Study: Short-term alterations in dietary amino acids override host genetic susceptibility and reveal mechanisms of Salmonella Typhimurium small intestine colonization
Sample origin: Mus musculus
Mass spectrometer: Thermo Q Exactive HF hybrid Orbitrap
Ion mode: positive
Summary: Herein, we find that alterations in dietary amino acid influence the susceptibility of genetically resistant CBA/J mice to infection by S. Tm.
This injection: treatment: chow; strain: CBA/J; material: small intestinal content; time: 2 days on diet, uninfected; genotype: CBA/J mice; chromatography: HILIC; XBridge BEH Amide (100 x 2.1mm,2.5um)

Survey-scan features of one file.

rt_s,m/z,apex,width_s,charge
112,291.145,1.3e6,5,1
112,297.144,4.3e5,5,-
112,428.301,1.6e6,5,-
112,292.166,1.1e6,6,1
112,548.325,7.5e5,6,1
113,123.055,1.8e6,1,-
113,429.304,4.2e5,4,-
114,283.175,5.8e5,7,1
115,300.202,1.5e6,8,-
115,432.280,8.2e5,8,1
116,256.175,1.4e6,7,1
116,74.096,3.1e6,7,-
116,344.228,1.2e6,8,1
116,212.149,9.4e5,7,1
116,388.254,1.1e6,7,1
116,614.426,6.4e5,7,1
116,476.306,5.8e5,8,-
116,480.278,4.9e5,17,-
116,331.150,3.9e5,6,-
117,438.285,9.2e5,6,1
117,516.339,4.4e5,11,-
117,472.285,1.2e6,10,1
118,493.263,8.5e5,6,1
119,550.341,3.4e6,14,1
119,593.333,1.7e6,28,-
119,362.174,4.0e5,6,1
120,575.336,7.4e5,11,-
120,168.123,5.4e5,7,-
121,74.096,3.0e6,12,-
121,151.097,1.6e6,7,-
121,400.269,1.1e6,8,1
122,232.118,5.5e5,6,-
122,591.318,2.4e6,13,-
122,248.103,9.1e5,9,-
122,456.169,7.8e5,8,-
122,79.022,1.8e6,6,-
122,529.294,4.7e5,12,-
123,470.232,6.1e5,5,1
123,257.113,3.8e5,9,-
123,623.282,1.4e6,8,1
123,592.321,9.0e5,12,-
125,534.309,1.2e6,12,1
125,121.040,7.5e5,6,-
125,139.050,7.2e5,6,-
126,516.300,7.9e5,11,1
126,297.144,9.8e5,6,1
126,252.087,4.8e5,5,1
127,177.055,4.2e5,6,-
127,498.288,2.5e6,17,-
127,342.202,1.3e6,15,-
127,536.325,5.2e5,13,1
127,572.234,4.8e5,7,-
127,413.174,7.4e5,7,-
127,192.069,4.0e5,5,1
128,648.374,5.6e5,10,1
128,499.292,7.2e5,16,-
128,147.044,1.9e6,2,-
129,350.171,3.7e5,7,1
129,317.134,6.0e5,7,1
129,700.337,4.2e5,9,-
129,266.102,3.7e5,7,-
129,74.096,2.8e6,3,-
129,122.096,5.3e5,10,-
129,316.187,4.5e5,7,1
129,513.299,1.5e6,11,1
129,522.355,1.2e6,13,1
130,147.044,2.4e6,2,1
130,524.371,5.3e5,12,-
130,222.076,1.4e6,5,-
130,521.343,1.3e6,12,1
130,116.071,5.8e5,32,-
130,305.161,5.3e5,10,-
131,335.171,4.7e5,10,1
132,497.343,1.5e6,12,1
132,410.254,4.6e5,9,1
133,402.285,1.2e6,9,1
133,417.118,1.1e6,12,1
133,594.337,6.0e5,28,-
134,102.128,9.4e5,7,-
134,633.356,4.0e5,9,-
134,116.071,5.2e5,2,-
135,184.061,5.0e5,11,-
135,259.075,4.8e5,6,1
135,478.293,4.0e5,14,-
135,447.128,4.3e5,14,-
137,216.102,1.4e6,7,1
137,587.372,7.2e5,12,-
137,473.239,4.0e5,12,-
138,102.128,8.5e5,15,1
138,395.181,5.9e5,7,1
138,580.296,4.4e5,11,1
138,376.186,3.8e5,14,-
138,522.286,6.2e5,22,-
138,401.182,7.7e5,7,-
138,158.118,5.1e5,10,-
139,444.295,5.0e5,13,1
139,338.171,1.3e6,6,1
139,132.102,4.4e5,7,-
140,204.087,5.1e5,4,-
140,516.280,6.1e5,12,1
